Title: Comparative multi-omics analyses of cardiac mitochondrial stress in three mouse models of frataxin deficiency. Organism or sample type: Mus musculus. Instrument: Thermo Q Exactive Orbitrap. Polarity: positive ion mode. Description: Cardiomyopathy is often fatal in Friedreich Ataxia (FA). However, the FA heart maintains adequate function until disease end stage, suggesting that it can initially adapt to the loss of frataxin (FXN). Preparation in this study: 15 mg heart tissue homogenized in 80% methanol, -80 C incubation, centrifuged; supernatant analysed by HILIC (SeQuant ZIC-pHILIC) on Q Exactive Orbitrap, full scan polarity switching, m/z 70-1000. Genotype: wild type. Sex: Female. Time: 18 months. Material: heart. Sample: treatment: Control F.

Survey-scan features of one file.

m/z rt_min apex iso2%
86.071 5.79 4.7e4 -
148.060 5.79 4.5e4 -
155.093 5.79 4.2e4 -
249.107 5.81 1.2e5 -
271.092 5.81 7.8e4 -
253.061 5.81 5.6e4 -
171.076 5.81 4.4e4 -
148.043 5.81 3.7e4 -
236.132 5.81 3.6e4 -
293.074 5.81 3.3e4 -
115.063 5.85 2.4e5 -
128.953 5.85 1.4e5 -
192.102 5.87 1.8e5 -
114.071 5.87 1.0e5 -
198.011 5.87 5.2e4 -
179.994 5.87 4.9e4 -
209.052 5.87 4.8e4 -
200.997 5.87 3.4e4 -
191.128 5.87 3.3e4 -
254.175 5.87 3.3e4 -
194.118 5.89 1.6e5 -
233.197 5.89 1.3e5 -
182.081 5.89 9.5e4 -
130.123 5.89 5.5e4 -
198.043 5.89 5.2e4 -
248.164 5.89 4.1e4 -
262.982 5.92 9.7e4 -
143.082 5.92 8.5e4 -
72.081 5.92 7.8e4 -
247.004 5.92 7.4e4 -
172.133 5.92 4.1e4 -
240.066 5.92 3.7e4 -
235.129 5.94 1.5e5 -
166.072 5.94 7.4e4 -
304.008 5.94 4.7e4 -
180.978 5.94 4.6e4 -
238.987 5.94 4.3e4 -
379.994 5.94 3.8e4 -
206.028 5.96 8.7e4 -
146.111 5.96 7.1e4 -
218.147 6.00 3.1e5 -
447.029 6.00 4.4e4 -
208.097 6.02 1.3e5 -
270.170 6.02 1.2e5 -
212.074 6.02 8.0e4 -
366.214 6.02 6.8e4 -
834.240 6.02 4.5e4 -
123.092 6.02 3.8e4 -
158.013 6.02 3.5e4 -
240.120 6.04 4.6e5 -
159.065 6.04 1.4e5 -
85.028 6.04 9.4e4 -
150.078 6.04 5.1e4 -
210.080 6.04 4.8e4 -
275.075 6.04 4.5e4 -
153.139 6.04 4.4e4 -
331.002 6.04 3.9e4 -
180.066 6.04 3.7e4 -
201.123 6.04 3.3e4 -
140.071 6.04 3.3e4 -
219.137 6.06 1.9e5 -
289.041 6.06 1.8e5 -
316.187 6.06 7.6e4 -
406.053 6.06 6.0e4 -
196.004 6.06 4.4e4 -
374.018 6.06 3.8e4 -
207.018 6.06 3.7e4 -
181.047 6.06 3.6e4 -
138.055 6.08 4.6e5 -
188.035 6.08 1.4e5 -
146.112 6.08 9.7e4 -
87.044 6.08 8.6e4 -
196.108 6.08 7.4e4 -
193.002 6.08 5.2e4 -
117.102 6.11 1.4e5 -
325.017 6.11 1.3e5 -
199.108 6.11 1.1e5 -
368.094 6.11 1.1e5 -
170.096 6.11 8.0e4 -
70.065 6.11 5.2e4 -
267.058 6.11 4.5e4 -
224.088 6.11 4.1e4 -
425.048 6.11 4.0e4 -
147.114 6.11 3.9e4 -
227.061 6.11 3.7e4 -
158.111 6.11 3.6e4 -
571.136 6.11 3.4e4 -
343.045 6.13 1.1e5 -
387.046 6.13 8.9e4 -
771.163 6.13 8.7e4 -
174.076 6.13 7.6e4 -
180.099 6.13 7.3e4 -
612.070 6.13 6.0e4 -
309.227 6.13 4.4e4 -
156.077 6.13 4.2e4 -
226.083 6.13 4.1e4 -
189.123 6.13 3.9e4 -
563.070 6.13 3.8e4 -
590.088 6.13 3.5e4 -
137.046 6.15 3.6e5 -
